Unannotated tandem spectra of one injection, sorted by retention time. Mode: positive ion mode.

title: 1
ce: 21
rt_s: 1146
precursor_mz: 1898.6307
mass_to_charge: [161.5874,176.8915,203.7218,391.7755,459.9351,494.5281,517.2313,647.6839,1546.4730,1608.3950]
ab: [85,85,93,94,92,88,85,95,100,99]

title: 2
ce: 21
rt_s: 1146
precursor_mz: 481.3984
mass_to_charge: [146.9140,283.1756,318.7927,363.7898,363.8181,381.8002,422.8389,423.8463,440.8488,478.8646]
ab: [5,17,21,100,8,23,68,7,10,5]

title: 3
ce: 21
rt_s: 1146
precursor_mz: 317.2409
mass_to_charge: [54.9662,56.9153,102.1277,104.0825,299.1612]
ab: [8,7,100,9,10]

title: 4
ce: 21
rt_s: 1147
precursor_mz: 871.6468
mass_to_charge: [92.0305,162.1689,209.2011,212.1472,226.1871,226.8690,481.5008,601.7116,675.4197]
ab: [12,11,100,12,11,11,11,13,13]

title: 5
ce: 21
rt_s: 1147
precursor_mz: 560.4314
mass_to_charge: [89.0076,122.8940,158.9635,170.1540,186.9219,269.7765,340.3696]
ab: [54,51,61,100,55,47,54]

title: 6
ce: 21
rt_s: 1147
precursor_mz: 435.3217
mass_to_charge: [71.0039,155.1311,160.1265,172.0262,435.3250]
ab: [30,34,36,38,100]

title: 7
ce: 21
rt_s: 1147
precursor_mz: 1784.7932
mass_to_charge: [201.0600,232.1415,375.1195,473.0590,516.0585,641.8154,643.3995]
ab: [92,93,86,95,95,89,100]

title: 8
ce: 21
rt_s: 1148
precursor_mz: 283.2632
mass_to_charge: [85.0037,89.0598,94.1229,126.9814,133.0862,140.8417,283.2631]
ab: [8,9,6,6,10,8,100]

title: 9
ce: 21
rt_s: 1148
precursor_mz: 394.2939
mass_to_charge: [108.9012,129.8316,150.0270,209.1173,236.0063,281.2667,394.2964]
ab: [42,40,53,100,50,42,71]

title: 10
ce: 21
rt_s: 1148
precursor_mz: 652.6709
mass_to_charge: [88.1120,102.9322,105.1102,129.8430,131.9835,453.7516,457.9712,478.1248,565.5664,652.6696]
ab: [100,5,5,5,6,6,6,6,8,33]

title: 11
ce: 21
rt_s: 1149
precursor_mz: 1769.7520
mass_to_charge: [151.4940,170.2526,229.3401,229.8015,265.3956,352.8963,427.3794,521.6830,531.9379,576.5944]
ab: [77,85,78,100,78,88,77,87,95,89]

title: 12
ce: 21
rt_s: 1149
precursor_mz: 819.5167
mass_to_charge: [121.9604,156.1748,185.1968,241.1863,249.7803,265.2263,330.1438,346.2460,367.8607,687.2844]
ab: [64,100,67,78,69,76,68,75,68,62]

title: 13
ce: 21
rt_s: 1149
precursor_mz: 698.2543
mass_to_charge: [220.7538,221.0852,225.0425,239.0950,239.1886,295.1034,369.1228,474.1270,668.3330,698.2520]
ab: [21,27,21,25,19,35,33,19,21,100]

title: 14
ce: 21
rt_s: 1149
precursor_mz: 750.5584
mass_to_charge: [88.1120,750.5581]
ab: [100,52]

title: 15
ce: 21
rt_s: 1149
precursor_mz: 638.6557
mass_to_charge: [102.1277,166.7971,180.8325,203.1092,299.3066,327.3351,414.1983,537.5328,638.6554]
ab: [100,5,5,5,7,6,5,10,29]

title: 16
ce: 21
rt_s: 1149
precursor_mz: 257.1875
mass_to_charge: [65.0701,130.9823,132.0508,135.9361,195.0125,196.0049,217.9116,228.2395,257.1875]
ab: [1,1,1,1,3,1,1,1,100]

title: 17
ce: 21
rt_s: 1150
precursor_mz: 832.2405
mass_to_charge: [148.0975,149.0450,170.1904,221.0847,281.0519,299.0622,355.0695,374.0870,387.4375,832.2370]
ab: [8,11,11,12,9,10,59,7,8,100]

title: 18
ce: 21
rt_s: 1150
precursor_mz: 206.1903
mass_to_charge: [61.0448,79.8806,125.1071,150.0358,166.1102,206.1903]
ab: [4,4,7,4,4,100]

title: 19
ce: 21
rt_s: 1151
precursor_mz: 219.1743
mass_to_charge: [66.8913,138.1211,199.9607,202.8021,219.1742]
ab: [3,3,2,3,100]

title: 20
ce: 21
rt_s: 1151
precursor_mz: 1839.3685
mass_to_charge: [156.6408,184.0813,266.4771,283.6050,429.8369,859.2766,1036.7240,1189.9841]
ab: [88,68,85,75,100,78,78,82]

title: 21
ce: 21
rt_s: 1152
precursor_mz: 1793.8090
mass_to_charge: [156.3848,163.7629,204.7524,251.9755,339.3134,463.0437,723.3917,1200.9930]
ab: [90,75,77,74,97,82,100,98]

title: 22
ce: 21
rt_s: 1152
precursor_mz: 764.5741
mass_to_charge: [102.1277,764.5743]
ab: [100,38]

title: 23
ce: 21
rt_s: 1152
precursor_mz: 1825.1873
mass_to_charge: [164.0865,504.7697,776.5033,931.9010,1135.7374,1244.3468]
ab: [81,91,80,89,87,100]

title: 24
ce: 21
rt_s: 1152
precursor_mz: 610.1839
mass_to_charge: [74.0966,141.9804,221.0848,239.0932,303.3624,334.9585,355.0691,431.0640,537.5352,610.1847]
ab: [19,11,15,12,11,14,85,12,15,100]

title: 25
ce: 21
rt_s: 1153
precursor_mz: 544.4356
mass_to_charge: [59.9955,82.8905,84.0000,100.9396,227.0830,322.9720,382.1443,427.0874,442.8583,542.8943]
ab: [49,59,59,50,100,53,55,50,62,53]

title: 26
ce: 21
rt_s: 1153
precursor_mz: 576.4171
mass_to_charge: [88.1121,102.1278,184.1873,379.2675,441.8235,460.6842]
ab: [100,83,45,42,44,43]

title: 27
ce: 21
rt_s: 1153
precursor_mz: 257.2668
mass_to_charge: [102.9287,179.1560,195.0133,204.1221,210.1379,257.2668]
ab: [1,1,2,1,1,100]

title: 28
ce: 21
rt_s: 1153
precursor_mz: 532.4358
mass_to_charge: [86.0420,91.0931,107.9451,116.8502,138.8953,142.1226,325.2793,349.2890,519.0872,521.3645]
ab: [20,20,25,20,19,100,20,24,19,24]

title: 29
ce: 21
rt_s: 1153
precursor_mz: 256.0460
mass_to_charge: [125.1072,157.0792,194.0092,256.0459]
ab: [9,7,68,100]

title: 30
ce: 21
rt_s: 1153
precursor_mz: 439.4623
mass_to_charge: [67.0651,118.9428,238.7363,286.1932]
ab: [90,95,100,95]

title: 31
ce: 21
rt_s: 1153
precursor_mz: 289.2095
mass_to_charge: [84.0737,88.1088,88.1121,169.0131,182.9613,202.0654,259.1419,268.1930]
ab: [9,14,100,10,8,13,8,10]

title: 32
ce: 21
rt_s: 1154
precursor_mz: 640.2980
mass_to_charge: [102.1276,130.0569,161.1573,402.8119,433.8723,437.2430,466.7566]
ab: [100,15,17,17,14,14,13]

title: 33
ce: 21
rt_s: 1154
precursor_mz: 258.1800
mass_to_charge: [50.0072,54.0288,162.9705,196.0051,226.2176,258.1786]
ab: [3,3,3,5,3,100]

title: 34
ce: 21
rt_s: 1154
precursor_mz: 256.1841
mass_to_charge: [125.1073,194.0093,256.1840]
ab: [1,4,100]

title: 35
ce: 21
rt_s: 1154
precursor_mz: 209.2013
mass_to_charge: [149.0232,167.0340,209.2010]
ab: [4,1,100]

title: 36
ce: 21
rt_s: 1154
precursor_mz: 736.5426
mass_to_charge: [134.9576,227.8875,332.9872,495.2674,529.9681,551.3282,583.0231,607.3895,663.4548,736.5421]
ab: [3,3,3,4,3,8,3,12,14,100]

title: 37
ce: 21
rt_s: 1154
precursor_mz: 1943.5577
mass_to_charge: [308.2279,381.0518,398.2109,887.2321,1140.8868,1236.2625,1256.9258,1520.7698,1557.2104,1728.8582]
ab: [83,88,84,93,86,88,85,95,100,84]

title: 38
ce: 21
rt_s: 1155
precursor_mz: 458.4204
mass_to_charge: [120.8954,174.0229,197.0708,327.2195,333.8124,395.2119]
ab: [81,100,78,83,83,83]

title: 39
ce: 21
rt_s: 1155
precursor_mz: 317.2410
mass_to_charge: [66.9653,76.9951,102.1276,127.8770,167.1781,175.9758]
ab: [7,7,100,7,6,7]

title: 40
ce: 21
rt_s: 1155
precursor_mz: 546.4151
mass_to_charge: [64.3877,67.5982,72.3921,126.0777,143.4716,155.5158,156.1383,189.3993,203.7029]
ab: [40,36,37,37,38,43,100,42,45]

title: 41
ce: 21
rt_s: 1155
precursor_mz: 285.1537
mass_to_charge: [96.9790,116.9662,159.0135,201.0598,241.0918,243.1069,285.1535]
ab: [8,22,49,40,22,66,100]

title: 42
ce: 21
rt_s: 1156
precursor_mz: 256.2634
mass_to_charge: [194.0094,256.2633]
ab: [6,100]

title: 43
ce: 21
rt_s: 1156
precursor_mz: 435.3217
mass_to_charge: [100.0832,167.0619,227.0387,418.8262,435.3247]
ab: [38,44,33,33,100]

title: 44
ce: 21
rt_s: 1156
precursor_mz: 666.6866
mass_to_charge: [102.1277,105.9477,565.5659,606.0471,666.6874]
ab: [100,6,20,6,23]

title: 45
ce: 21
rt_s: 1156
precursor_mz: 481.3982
mass_to_charge: [102.1280,133.0860,158.9637,283.1745,318.7921,319.7996,363.7898,381.7996,422.8394,440.8513]
ab: [5,6,5,19,12,8,100,26,56,8]

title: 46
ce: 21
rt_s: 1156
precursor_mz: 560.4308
mass_to_charge: [73.9968,170.1543,189.7725,282.2311,331.1552,503.9614]
ab: [66,100,66,66,64,70]

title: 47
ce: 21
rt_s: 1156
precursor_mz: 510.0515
mass_to_charge: [81.0962,174.1236,225.0198,345.3673,489.0088]
ab: [100,95,97,96,100]

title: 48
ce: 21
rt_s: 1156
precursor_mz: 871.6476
mass_to_charge: [103.0078,209.2012,217.0499,317.0225,623.3165]
ab: [12,100,12,11,10]

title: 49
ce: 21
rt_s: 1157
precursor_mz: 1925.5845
mass_to_charge: [166.7999,247.5436,254.5565,263.0962,309.5659,389.8965,501.6469,548.7739,583.5358,1433.2910]
ab: [95,96,86,99,79,88,80,100,95,98]

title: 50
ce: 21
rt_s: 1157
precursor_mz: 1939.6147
mass_to_charge: [175.0276,364.0531,490.9930,612.9756,794.8408,1215.5634,1419.1152,1724.1943]
ab: [72,62,62,76,79,83,100,79]

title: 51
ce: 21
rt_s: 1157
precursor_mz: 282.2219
mass_to_charge: [56.9695,83.9836,163.1038,221.8475,229.9967,254.0436,282.2218]
ab: [4,5,5,4,5,4,100]

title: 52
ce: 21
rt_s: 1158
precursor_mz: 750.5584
mass_to_charge: [88.1120,750.5582]
ab: [100,61]

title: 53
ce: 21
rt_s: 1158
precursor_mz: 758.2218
mass_to_charge: [149.0449,281.0515,299.0612,341.0182,355.0698,359.0288,415.0360,429.0878,503.1076,758.2214]
ab: [8,12,22,8,9,9,11,16,11,100]

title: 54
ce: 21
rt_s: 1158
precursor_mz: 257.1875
mass_to_charge: [51.9275,70.9024,86.1049,89.8746,92.0729,127.9490,134.0926,195.0124,196.0052,257.1875]
ab: [1,1,1,1,1,1,1,3,1,100]

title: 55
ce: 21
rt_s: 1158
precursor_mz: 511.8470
mass_to_charge: [94.1109,186.0806,233.8551,327.2014,400.1378]
ab: [46,44,44,100,45]

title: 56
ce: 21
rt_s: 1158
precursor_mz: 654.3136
mass_to_charge: [69.0185,87.0548,88.1120,130.1272,158.9641,185.8564,253.9812,267.2754,305.9353,420.2865]
ab: [23,24,100,23,26,26,30,22,23,22]

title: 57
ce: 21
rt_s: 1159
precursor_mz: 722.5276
mass_to_charge: [111.1399,193.0056,272.8512,309.2457,495.2652,551.3271,607.3901,639.9149,663.4521,722.5263]
ab: [3,3,3,3,8,20,32,3,36,100]

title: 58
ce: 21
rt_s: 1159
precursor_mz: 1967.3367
mass_to_charge: [178.7463,219.4188,245.2916,691.1611,695.8764,1138.6207,1270.1586,1363.4664,1447.7817,1786.6735]
ab: [80,100,83,81,86,79,86,88,92,91]

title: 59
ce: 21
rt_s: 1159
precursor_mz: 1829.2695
mass_to_charge: [186.5377,187.5203,219.4299,298.5622,375.6312,603.1823,643.3410,912.6038,941.2529,1231.1084]
ab: [95,86,85,74,74,80,75,91,100,77]

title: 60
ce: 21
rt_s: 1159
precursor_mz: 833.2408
mass_to_charge: [170.1910,206.1236,259.8158,281.0523,299.0622,314.0859,355.0693,356.0701,423.9693,833.2405]
ab: [22,12,10,16,16,10,41,19,11,100]

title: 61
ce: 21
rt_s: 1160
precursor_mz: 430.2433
mass_to_charge: [56.0308,60.0808,142.8234,142.8884,158.9639,164.0989,310.8879,388.7758,430.2426]
ab: [6,17,8,6,100,6,8,7,70]

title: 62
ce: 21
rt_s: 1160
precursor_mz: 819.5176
mass_to_charge: [90.8681,156.1751,193.2299,302.9858,509.0035,699.1378,701.7955]
ab: [73,100,70,68,78,63,74]

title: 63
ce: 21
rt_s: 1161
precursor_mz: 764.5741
mass_to_charge: [102.1277,764.5742]
ab: [100,38]

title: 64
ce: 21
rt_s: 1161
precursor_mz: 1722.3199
mass_to_charge: [151.7539,294.8552,425.2402,610.8947,922.9286,1133.5194,1261.1106,1651.3284]
ab: [98,100,87,94,97,96,97,91]

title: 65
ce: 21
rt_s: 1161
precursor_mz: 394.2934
mass_to_charge: [53.9458,71.0855,152.0329,209.1176]
ab: [45,41,43,100]

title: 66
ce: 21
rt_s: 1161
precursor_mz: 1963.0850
mass_to_charge: [167.5955,170.2420,473.6066,488.8644,745.9480,750.7650,807.9737,1121.5411,1321.9821,1815.8981]
ab: [76,78,76,78,82,82,79,78,100,84]

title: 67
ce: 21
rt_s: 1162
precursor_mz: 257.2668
mass_to_charge: [194.0093,195.0126,257.2669]
ab: [1,3,100]

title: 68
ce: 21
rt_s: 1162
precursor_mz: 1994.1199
mass_to_charge: [163.0003,435.3340,638.6669,1032.6285]
ab: [76,71,100,70]

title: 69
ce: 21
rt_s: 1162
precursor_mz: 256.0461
mass_to_charge: [125.1074,157.0796,194.0094,256.0461]
ab: [12,9,55,100]

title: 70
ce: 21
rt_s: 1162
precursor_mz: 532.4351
mass_to_charge: [61.0455,64.0801,94.0217,142.1227,182.1712,197.9284,263.9183]
ab: [21,26,22,100,25,25,24]

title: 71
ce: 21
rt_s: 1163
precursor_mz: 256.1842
mass_to_charge: [125.1071,194.0092,256.1840]
ab: [1,4,100]

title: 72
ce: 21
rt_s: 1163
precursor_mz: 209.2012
mass_to_charge: [149.0233,209.2010]
ab: [4,100]

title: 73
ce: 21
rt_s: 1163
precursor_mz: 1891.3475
mass_to_charge: [164.1971,174.3002,275.7979,300.0235,342.3647,1101.5193,1673.4327,1843.6815,1867.3390]
ab: [82,76,98,92,72,92,97,86,100]

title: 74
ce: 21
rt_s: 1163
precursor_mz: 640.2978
mass_to_charge: [102.1278,103.1308,315.8699,580.4547,601.7318]
ab: [100,18,18,17,16]

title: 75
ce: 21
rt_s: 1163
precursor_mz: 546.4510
mass_to_charge: [59.9204,108.0029,144.1197,156.1383,202.7908,237.7825,264.8823,287.0171,352.0583,419.8481]
ab: [27,27,30,100,27,31,29,36,33,31]

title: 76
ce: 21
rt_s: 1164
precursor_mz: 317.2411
mass_to_charge: [88.0402,98.0967,102.1276,273.3056]
ab: [8,8,100,7]

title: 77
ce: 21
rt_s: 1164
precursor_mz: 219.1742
mass_to_charge: [219.1380,219.1744,219.1861,219.2108]
ab: [13,100,13,4]

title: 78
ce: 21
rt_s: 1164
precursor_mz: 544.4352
mass_to_charge: [63.0485,122.9398,227.0829,283.1824,372.9451,384.2910,483.6510]
ab: [62,53,100,54,48,53,54]

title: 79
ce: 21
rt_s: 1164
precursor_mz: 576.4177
mass_to_charge: [88.1121,102.1277,149.8512,215.7649,278.1380,303.1629,468.7157,481.0884,481.2322,539.6912]
ab: [100,100,59,54,53,49,52,61,55,56]

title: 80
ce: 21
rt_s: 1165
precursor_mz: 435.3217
mass_to_charge: [50.9837,67.0935,131.0496,169.1404,171.9809,178.1772,371.8885,435.3253]
ab: [25,30,29,30,27,27,31,100]

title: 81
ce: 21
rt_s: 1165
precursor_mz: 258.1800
mass_to_charge: [112.9929,137.0634,150.1076,196.0054,258.1786]
ab: [3,4,3,6,100]

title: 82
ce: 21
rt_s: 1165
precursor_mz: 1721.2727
mass_to_charge: [380.2809,541.2889,756.2739]
ab: [91,92,100]

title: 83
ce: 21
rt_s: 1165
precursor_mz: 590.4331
mass_to_charge: [89.9023,95.8887,102.1278,126.0264,129.8671,247.1944,317.2329,321.3001,471.4335]
ab: [30,29,100,33,29,33,33,34,29]

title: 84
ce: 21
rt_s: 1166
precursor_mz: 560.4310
mass_to_charge: [158.9641,170.1541,237.2474,289.9116,495.0906,504.3403]
ab: [57,100,60,62,74,68]

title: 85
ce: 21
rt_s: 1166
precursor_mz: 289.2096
mass_to_charge: [83.3354,88.1121,101.6065,117.4596,149.7453,177.0644,198.6695,203.5512,220.4281]
ab: [8,100,8,10,9,9,8,8,8]

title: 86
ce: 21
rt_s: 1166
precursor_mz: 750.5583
mass_to_charge: [88.1120,750.5579]
ab: [100,66]

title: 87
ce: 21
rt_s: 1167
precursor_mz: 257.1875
mass_to_charge: [195.0124,196.0057,257.1876]
ab: [2,1,100]

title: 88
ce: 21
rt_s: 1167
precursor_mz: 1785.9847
mass_to_charge: [181.3811,218.2872,223.0688,259.9933,358.4948,476.6830,545.4535,709.8705]
ab: [90,100,83,85,90,83,92,86]

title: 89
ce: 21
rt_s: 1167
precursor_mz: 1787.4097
mass_to_charge: [158.4592,162.9777,169.1535,258.9330,292.1214,305.2555,450.4294,525.5365,1473.7245,1577.3314]
ab: [87,74,79,80,85,74,77,76,100,84]

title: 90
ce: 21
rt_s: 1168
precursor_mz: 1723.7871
mass_to_charge: [160.6128,257.4145,561.7918]
ab: [77,74,100]

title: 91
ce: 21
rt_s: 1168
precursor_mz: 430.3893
mass_to_charge: [50.0763,60.0808,64.9775,77.9244,100.0709,153.8669,158.9640,315.2879,430.3895]
ab: [6,19,18,7,6,6,100,5,10]

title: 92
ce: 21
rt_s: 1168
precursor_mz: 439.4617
mass_to_charge: [94.1092,98.9897,134.1638,177.2286,218.8591,267.2332,309.9048]
ab: [99,87,84,99,79,82,100]

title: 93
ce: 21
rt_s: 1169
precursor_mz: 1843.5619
mass_to_charge: [163.9846,201.1656,217.8872,379.0353,445.7426,621.3625,683.3411,689.5011,1137.9303,1417.7781]
ab: [100,93,91,91,91,90,85,95,89,100]

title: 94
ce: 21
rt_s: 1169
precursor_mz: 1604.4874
mass_to_charge: [158.3450,169.7951,249.4750,284.4918,482.1838,484.5632,489.5983,1470.8076,1502.4187]
ab: [100,74,84,85,79,84,79,82,81]

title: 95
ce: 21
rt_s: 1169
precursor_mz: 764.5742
mass_to_charge: [102.1276,764.5739]
ab: [100,39]

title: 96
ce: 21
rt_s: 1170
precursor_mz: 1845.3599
mass_to_charge: [229.8636,231.4418,237.8937,251.8983,291.4642,407.7403,544.7615,827.8788,1718.2181,1817.6427]
ab: [44,39,50,41,38,46,43,37,100,49]

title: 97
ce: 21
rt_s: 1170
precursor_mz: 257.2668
mass_to_charge: [64.0526,139.9987,195.0127,196.0052,257.2668]
ab: [1,1,3,1,100]

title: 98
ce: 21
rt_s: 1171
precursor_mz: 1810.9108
mass_to_charge: [192.2084,240.7839,261.2098,261.3820,283.1218,308.4025,421.0025,948.0421,1027.5452]
ab: [100,84,93,92,91,86,95,90,92]

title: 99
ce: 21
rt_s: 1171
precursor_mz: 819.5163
mass_to_charge: [126.1004,156.1746,246.8323,283.1423,411.3176,497.0454,669.9341]
ab: [38,100,40,43,35,36,43]

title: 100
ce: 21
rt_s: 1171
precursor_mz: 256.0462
mass_to_charge: [125.1071,194.0091,256.0457]
ab: [9,54,100]

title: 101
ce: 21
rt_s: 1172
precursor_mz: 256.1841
mass_to_charge: [125.1072,194.0093,256.1841]
ab: [1,4,100]

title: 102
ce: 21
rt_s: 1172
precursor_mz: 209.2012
mass_to_charge: [149.0233,209.2010]
ab: [4,100]

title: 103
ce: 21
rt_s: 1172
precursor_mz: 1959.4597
mass_to_charge: [156.8575,185.2172,185.7873,453.9324,547.0438,1196.3099,1314.7371,1792.4028,1839.6558]
ab: [75,71,83,80,79,74,91,88,100]

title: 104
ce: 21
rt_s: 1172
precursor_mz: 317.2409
mass_to_charge: [89.9813,102.1277,103.1351,134.8981,240.9404,258.7678]
ab: [9,100,9,9,9,9]

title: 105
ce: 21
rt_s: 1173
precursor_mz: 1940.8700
mass_to_charge: [163.2101,244.1605,517.7257,531.1053,597.5062,624.7697,942.5555]
ab: [74,84,88,78,81,79,100]

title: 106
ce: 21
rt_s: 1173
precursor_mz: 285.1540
mass_to_charge: [114.0603,116.9663,159.0132,199.0448,201.0601,241.0915,243.1072,285.1544]
ab: [9,33,50,14,43,22,69,100]

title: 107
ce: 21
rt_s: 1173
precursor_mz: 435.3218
mass_to_charge: [89.9557,112.8819,146.0797,202.0656,429.1243,435.3242]
ab: [21,24,27,39,27,100]

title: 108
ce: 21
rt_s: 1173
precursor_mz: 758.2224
mass_to_charge: [281.0514,282.0518,299.0614,300.0630,355.0693,356.0715,359.0284,416.0362,430.0868,504.1099]
ab: [84,50,100,57,33,41,56,33,29,35]

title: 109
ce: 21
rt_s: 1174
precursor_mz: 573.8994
mass_to_charge: [86.9880,92.0141,116.8887,202.7708,279.2159,309.7892,321.0289,336.0872]
ab: [100,78,73,74,80,81,76,88]

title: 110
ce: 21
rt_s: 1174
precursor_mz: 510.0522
mass_to_charge: [56.5365,80.5772,118.5407,145.0394,194.4725,231.1841,243.5261,322.0285,369.4806]
ab: [81,82,92,100,77,90,95,89,82]

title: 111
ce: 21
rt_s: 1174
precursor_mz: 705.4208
mass_to_charge: [91.9264,169.8189,177.0472,217.2408,237.1660,318.0176,463.0017,580.0941]
ab: [88,76,76,75,100,79,84,82]

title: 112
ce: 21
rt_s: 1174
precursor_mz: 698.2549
mass_to_charge: [102.1277,134.9697,201.1283,221.0845,225.0429,295.1040,337.8828,358.7270,369.1225,698.2534]
ab: [24,20,21,41,34,38,23,20,21,100]

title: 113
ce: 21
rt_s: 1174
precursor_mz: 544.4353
mass_to_charge: [102.1275,134.8979,227.0827,269.0561,345.8880,360.8661,377.3183,482.3372,482.3789]
ab: [58,57,100,52,45,51,47,45,59]

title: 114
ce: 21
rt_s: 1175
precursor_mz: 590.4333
mass_to_charge: [102.1276,121.9031,540.1331,590.4253]
ab: [100,19,18,24]

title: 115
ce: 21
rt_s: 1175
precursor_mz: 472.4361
mass_to_charge: [56.9143,65.0549,90.0977,100.0012,102.1277,190.8442,247.2296]
ab: [33,35,35,31,100,31,34]

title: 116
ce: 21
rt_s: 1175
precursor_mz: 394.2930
mass_to_charge: [53.9350,71.9977,146.1662,151.0269,209.1172,292.8382,334.8787,384.1566]
ab: [57,63,83,63,100,69,76,68]

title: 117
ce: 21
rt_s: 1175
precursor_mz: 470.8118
mass_to_charge: [168.0084,235.8226,237.8333,338.9353,363.7900,379.2568,397.7282,408.7869,413.2672,425.0252]
ab: [61,69,56,54,100,62,64,71,59,59]

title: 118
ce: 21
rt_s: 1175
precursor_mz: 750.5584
mass_to_charge: [88.1120,750.5580]
ab: [100,56]

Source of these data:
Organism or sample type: Homo sapiens; human cytomegalovirus
Mass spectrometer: Thermo Orbitrap Exploris 240
Method: positive mode, reversed phase C18
Material: cultured primary fibroblast cells
Strain: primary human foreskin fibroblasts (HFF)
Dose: 100 ug/mL
Time: 72 hours post infection
Treatment: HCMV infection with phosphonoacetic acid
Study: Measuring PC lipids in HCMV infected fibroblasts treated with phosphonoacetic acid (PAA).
